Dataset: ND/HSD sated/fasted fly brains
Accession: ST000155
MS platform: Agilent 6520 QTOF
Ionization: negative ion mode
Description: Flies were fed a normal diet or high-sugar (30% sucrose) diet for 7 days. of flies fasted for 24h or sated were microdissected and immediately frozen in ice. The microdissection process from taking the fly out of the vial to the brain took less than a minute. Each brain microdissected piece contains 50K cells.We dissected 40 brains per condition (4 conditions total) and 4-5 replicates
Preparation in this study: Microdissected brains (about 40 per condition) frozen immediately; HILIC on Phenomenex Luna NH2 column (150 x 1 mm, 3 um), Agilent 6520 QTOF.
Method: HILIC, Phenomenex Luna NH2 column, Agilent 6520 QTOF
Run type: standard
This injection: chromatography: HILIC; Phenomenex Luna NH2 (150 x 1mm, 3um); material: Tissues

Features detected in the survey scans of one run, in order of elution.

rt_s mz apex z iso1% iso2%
528 281.248 6.9e2 - - -
528 370.872 5.0e2 - - -
529 336.897 9.3e2 - - -
530 156.946 1.1e3 - - -
530 253.021 8.9e2 - - -
530 256.236 8.8e2 - - -
530 233.044 7.6e2 - - -
530 209.071 6.9e2 - - -
530 287.224 5.6e2 - - -
531 325.021 1.1e3 - - -
531 1042.042 6.2e2 - - -
531 199.167 5.7e2 - - -
531 284.266 5.5e2 - - -
532 141.015 9.2e2 - - -
532 807.988 5.7e2 - - -
536 287.911 7.6e2 - - -
536 1031.974 6.4e2 - - -
536 370.864 6.3e2 - - -
537 234.922 1.1e3 - - -
537 116.961 9.9e2 - - -
537 227.202 7.3e2 - - -
537 133.993 7.2e2 - - -
537 135.970 6.7e2 - - -
537 330.980 5.3e2 - - -
537 386.815 4.7e2 - - -
538 1016.987 1.0e3 - - -
538 366.887 7.5e2 - - -
538 794.008 6.0e2 - - -
538 176.983 6.0e2 - - -
538 330.990 6.0e2 - - -
538 274.881 5.1e2 - - -
538 280.989 4.7e2 - - -
539 194.938 1.2e3 - - -
539 235.181 8.3e2 - - -
539 209.067 5.6e2 - - -
540 212.075 5.4e2 - - -
541 249.031 1.1e3 - - -
542 214.915 6.3e2 - - -
544 186.975 5.9e2 - - -
545 294.885 5.3e2 - - -
546 285.047 1.1e3 - - -
547 258.924 7.5e2 - - -
551 271.084 6.7e2 - - -
551 284.270 5.9e2 - - -
551 352.038 4.8e2 - - -
552 199.170 7.5e2 - - -
552 129.092 5.1e2 - - -
553 61.990 1.1e3 - - -
553 281.249 6.9e2 - - -
553 270.208 6.5e2 - - -
554 391.907 6.2e2 - - -
556 138.940 4.9e2 - - -
557 258.919 6.6e2 - - -
558 256.238 9.6e2 - - -
558 233.046 6.8e2 - - -
558 807.984 5.0e2 - - -
562 253.021 8.1e2 - - -
563 141.018 8.3e2 - - -
565 209.068 7.5e2 - - -
565 271.087 6.8e2 - - -
565 135.971 6.0e2 - - -
566 233.046 9.7e2 - - -
566 287.913 8.0e2 - - -
566 727.994 6.0e2 - - -
566 176.983 5.0e2 - - -
567 120.037 6.0e2 - - -
567 205.160 5.1e2 - - -
567 209.934 4.7e2 - - -
569 114.926 5.4e2 - - -
569 386.820 4.8e2 - - -
570 212.910 5.7e2 - - -
571 234.923 1.2e3 - - -
573 370.872 5.6e2 - - -
581 285.044 8.8e2 - - -
581 135.970 5.2e2 - - -
582 192.902 1.1e3 - - -
582 258.920 7.5e2 - - -
582 114.925 6.2e2 - - -
582 120.038 6.0e2 - - -
582 313.929 5.1e2 - - -
583 1016.984 1.0e3 - - -
583 156.945 9.5e2 - - -
583 794.003 8.6e2 - - -
583 352.855 7.7e2 - - -
583 274.051 7.4e2 - - -
583 227.201 7.4e2 - - -
584 984.005 1.1e3 - - -
584 194.936 8.9e2 - - -
584 339.033 8.5e2 - - -
584 1031.981 7.0e2 - - -
584 807.990 6.8e2 - - -
584 605.996 6.5e2 - - -
584 263.044 6.2e2 - - -
584 794.016 5.9e2 - - -
584 138.939 5.7e2 - - -
584 293.893 5.2e2 - - -
584 354.852 4.9e2 - - -
585 336.899 9.4e2 - - -
585 287.911 9.1e2 - - -
585 261.058 7.6e2 - - -
585 212.915 5.0e2 - - -
586 417.071 7.8e2 - - -
588 270.883 1.3e3 - - -
588 235.181 6.2e2 - - -
590 271.081 5.9e2 - - -
590 312.898 4.9e2 - - -
591 241.216 6.1e2 - - -
592 233.047 9.2e2 - - -
592 263.042 5.6e2 - - -
593 194.938 1.2e3 - - -
593 275.105 5.5e2 - - -
593 274.054 4.8e2 - - -
594 176.983 7.1e2 - - -
594 256.238 4.7e2 - - -
595 120.037 9.7e2 - - -
595 268.899 6.3e2 - - -
595 442.867 5.0e2 - - -
596 208.071 1.3e3 - - -
596 171.138 1.1e3 - - -
596 155.946 1.0e3 - - -
596 248.043 7.3e2 - - -
596 294.888 5.4e2 - - -
596 274.048 5.3e2 - - -
596 209.932 5.3e2 - - -
596 129.092 5.2e2 - - -
597 370.871 6.4e2 - - -
597 293.888 5.4e2 - - -
599 958.971 7.2e2 - - -
599 214.913 6.8e2 - - -
599 311.901 5.6e2 - - -
600 706.991 5.6e2 - - -
602 135.972 5.3e2 - - -
603 186.973 6.5e2 - - -
603 256.235 5.7e2 - - -
603 227.201 5.0e2 - - -
606 370.866 7.5e2 - - -
608 192.904 9.0e2 - - -
608 281.250 4.9e2 - - -
609 366.886 9.0e2 - - -
609 209.069 5.7e2 - - -
609 271.085 4.7e2 - - -
610 193.053 1.3e3 - - -
610 261.061 8.7e2 - - -
610 253.022 8.5e2 - - -
610 138.940 5.4e2 - - -
611 227.203 5.7e2 - - -
611 263.047 5.6e2 - - -
614 235.178 6.2e2 - - -
614 370.871 5.1e2 - - -
615 271.084 5.2e2 - - -
616 336.901 7.7e2 - - -
617 294.889 6.0e2 - - -
619 129.092 5.1e2 - - -
620 177.040 9.2e2 - - -
621 253.020 6.9e2 - - -
621 293.891 6.5e2 - - -
622 325.016 1.2e3 - - -
622 186.973 5.1e2 - - -
622 294.893 5.0e2 - - -
622 138.939 4.7e2 - - -
623 285.047 7.9e2 - - -
623 227.200 7.5e2 - - -
623 258.921 5.2e2 - - -
624 370.867 6.7e2 - - -
624 807.986 5.7e2 - - -
624 289.906 4.9e2 - - -
625 442.862 5.9e2 - - -
626 287.910 8.5e2 - - -
626 388.815 4.7e2 - - -
627 327.015 8.2e2 - - -
630 228.158 5.8e2 - - -
630 135.970 5.2e2 - - -
631 997.021 7.1e2 - - -
633 283.262 1.2e3 1 31 -
634 339.035 5.2e2 - - -
635 336.899 5.3e2 - - -
635 287.914 4.9e2 - - -
636 253.016 5.4e2 - - -
637 156.945 5.1e2 - - -
638 270.929 5.9e2 - - -
638 156.949 5.2e2 - - -
639 352.857 9.6e2 - - -
640 261.060 4.8e2 - - -
641 807.992 5.2e2 - - -
642 354.854 5.2e2 - - -
643 121.029 1.1e3 - - -
643 402.998 4.8e2 - - -
644 274.881 4.9e2 - - -
645 174.954 1.3e3 - - -
647 285.048 6.9e2 - - -
647 261.057 5.9e2 - - -
648 174.059 5.0e2 - - -
651 214.913 5.5e2 - - -
652 186.972 6.4e2 - - -
652 287.913 5.8e2 - - -
653 234.922 1.2e3 - - -
653 114.926 5.8e2 - - -
653 196.901 5.2e2 - - -
654 209.071 5.2e2 - - -
655 270.882 8.5e2 - - -
655 285.044 5.9e2 - - -
655 233.042 5.5e2 - - -
655 274.880 4.8e2 - - -
656 370.869 7.5e2 - - -
656 115.077 4.9e2 - - -
657 352.860 5.8e2 - - -
659 249.034 1.0e3 - - -
660 261.056 7.5e2 - - -
660 807.992 5.4e2 - - -
664 177.042 5.8e2 - - -
664 270.927 5.2e2 - - -
666 194.937 9.5e2 - - -
667 192.900 7.0e2 - - -
668 209.066 4.8e2 - - -
668 275.105 4.8e2 - - -
669 156.947 6.4e2 - - -
670 285.101 1.1e3 - - -
670 293.887 6.5e2 - - -
670 258.920 4.8e2 - - -
672 233.924 1.2e3 - - -
673 984.003 6.1e2 - - -
674 253.018 7.0e2 - - -
676 249.034 1.2e3 - - -
676 194.941 5.9e2 - - -
676 274.881 5.0e2 - - -
678 114.925 6.2e2 - - -
678 194.901 4.8e2 - - -
679 233.046 7.2e2 - - -
679 121.029 5.1e2 - - -
680 249.032 8.2e2 - - -
681 155.946 6.0e2 - - -
684 285.045 5.0e2 - - -
685 227.200 5.6e2 - - -
688 294.887 4.9e2 - - -
691 287.911 7.6e2 - - -
694 339.034 9.1e2 - - -
694 285.047 5.0e2 - - -
695 370.867 6.3e2 - - -
695 235.181 5.5e2 - - -
696 253.017 6.1e2 - - -
698 192.902 6.9e2 - - -
698 194.934 6.6e2 - - -
700 214.913 6.6e2 - - -
702 258.920 5.1e2 - - -
703 352.855 5.9e2 - - -
703 339.028 5.1e2 - - -
704 234.922 1.1e3 - - -
704 285.099 1.0e3 - - -
704 293.890 5.1e2 - - -
705 285.102 1.2e3 - - -
705 177.039 5.0e2 - - -
706 171.139 7.6e2 - - -
706 253.021 6.0e2 - - -
706 199.168 4.9e2 - - -
706 235.183 4.7e2 - - -
707 234.924 9.8e2 - - -
708 967.995 8.4e2 - - -
708 327.021 7.0e2 - - -
708 339.035 5.8e2 - - -
708 709.943 4.8e2 - - -
709 794.009 9.7e2 - - -
709 807.987 7.6e2 - - -
709 114.924 4.9e2 - - -
710 325.018 1.0e3 - - -
710 155.946 6.6e2 - - -
710 370.869 5.8e2 - - -
710 327.014 5.7e2 - - -
711 997.009 4.8e2 - - -
712 336.901 4.8e2 - - -
720 176.043 8.7e2 - - -
722 214.919 6.0e2 - - -
727 143.107 1.3e3 - - -
727 192.904 1.1e3 - - -
727 270.881 7.6e2 - - -
727 285.044 7.2e2 - - -
727 258.920 6.6e2 - - -
727 192.953 6.2e2 - - -
727 261.058 5.3e2 - - -
727 112.985 5.1e2 - - -
727 271.082 4.9e2 - - -
727 140.936 4.7e2 - - -
728 285.099 1.2e3 - - -
728 204.913 1.1e3 - - -
728 115.075 8.9e2 - - -
728 233.046 8.8e2 - - -
728 192.900 8.2e2 - - -
728 121.029 7.2e2 - - -
728 256.238 6.5e2 - - -
728 235.181 6.2e2 - - -
728 706.993 5.6e2 - - -
728 196.905 5.4e2 - - -
728 354.847 4.9e2 - - -
729 177.037 7.4e2 - - -
729 339.033 6.3e2 - - -
729 186.971 6.3e2 - - -
731 171.137 1.1e3 - - -
731 134.972 9.4e2 - - -
731 230.914 5.7e2 - - -
731 150.941 5.6e2 - - -
732 249.031 9.5e2 - - -
732 152.934 5.9e2 - - -
732 227.202 5.4e2 - - -
733 691.971 8.8e2 - - -
733 140.937 5.5e2 - - -
733 253.017 5.3e2 - - -
735 135.971 4.9e2 - - -
736 208.071 8.3e2 - - -
737 233.043 9.9e2 - - -
737 198.962 7.4e2 - - -
737 199.169 7.1e2 - - -
738 386.817 4.8e2 - - -
738 129.091 4.8e2 - - -
739 176.928 7.6e2 - - -
742 352.862 6.1e2 - - -
743 156.987 8.1e2 - - -
743 270.886 5.5e2 - - -
744 354.854 4.9e2 - - -
745 293.889 4.9e2 - - -
749 198.966 5.3e2 - - -
753 176.930 7.5e2 - - -
753 270.929 7.1e2 - - -
754 253.020 7.8e2 - - -
754 254.900 7.2e2 - - -
754 235.181 6.5e2 - - -
754 192.957 5.3e2 - - -
755 134.973 1.0e3 - - -
755 220.887 7.4e2 - - -
755 294.894 6.7e2 - - -
756 155.947 1.3e3 - - -
756 188.938 1.2e3 - - -
756 325.019 8.1e2 - - -
756 177.034 8.0e2 - - -
756 258.920 6.9e2 - - -
756 115.078 6.5e2 - - -
756 352.858 6.0e2 - - -
756 794.004 4.7e2 - - -
757 234.921 1.0e3 - - -
757 193.055 6.8e2 - - -
757 314.920 4.9e2 - - -
759 256.236 5.6e2 - - -
760 288.909 1.0e3 - - -
761 249.036 1.2e3 - - -
761 214.922 7.8e2 - - -
761 120.037 5.9e2 - - -
761 112.985 5.7e2 - - -
761 709.942 5.6e2 - - -
761 287.911 4.9e2 - - -
761 386.816 4.9e2 - - -
763 270.881 9.5e2 - - -
764 186.974 5.1e2 - - -
765 214.928 7.5e2 - - -
776 691.975 1.2e3 - - -
776 285.098 1.1e3 - - -
776 1015.983 8.6e2 - - -
776 983.998 8.5e2 - - -
776 214.923 6.4e2 - - -
776 794.011 5.4e2 - - -
777 156.985 8.6e2 - - -
777 176.928 8.1e2 - - -
777 177.036 7.8e2 - - -
777 192.954 6.0e2 - - -
777 339.033 5.9e2 - - -
777 354.852 4.9e2 - - -
778 155.948 1.2e3 - - -
778 196.901 6.3e2 - - -
778 174.058 4.8e2 - - -
779 270.931 9.3e2 - - -
779 193.053 8.7e2 - - -
779 325.020 6.2e2 - - -
780 220.885 5.3e2 - - -
783 188.900 5.8e2 - - -
787 256.236 5.2e2 - - -
787 192.954 5.2e2 - - -
788 294.893 4.7e2 - - -
789 366.885 6.9e2 - - -
789 388.813 4.8e2 - - -
790 253.019 6.1e2 - - -
791 285.044 7.1e2 - - -
794 199.169 6.4e2 - - -
794 188.934 5.3e2 - - -
795 193.054 8.8e2 - - -
795 967.998 8.4e2 - - -
796 212.912 7.6e2 - - -
796 354.852 6.0e2 - - -
797 287.909 7.6e2 - - -
797 233.042 6.6e2 - - -
798 156.988 9.2e2 - - -
798 293.888 8.3e2 - - -
798 186.973 7.6e2 - - -
798 274.878 6.0e2 - - -
799 208.070 7.8e2 - - -
799 112.984 7.0e2 - - -
799 220.885 6.3e2 - - -
799 254.899 6.2e2 - - -
799 227.200 4.8e2 - - -
801 150.940 6.5e2 - - -
801 152.935 4.8e2 - - -
802 352.859 8.0e2 - - -
803 364.888 1.1e3 - - -
803 285.099 9.7e2 - - -
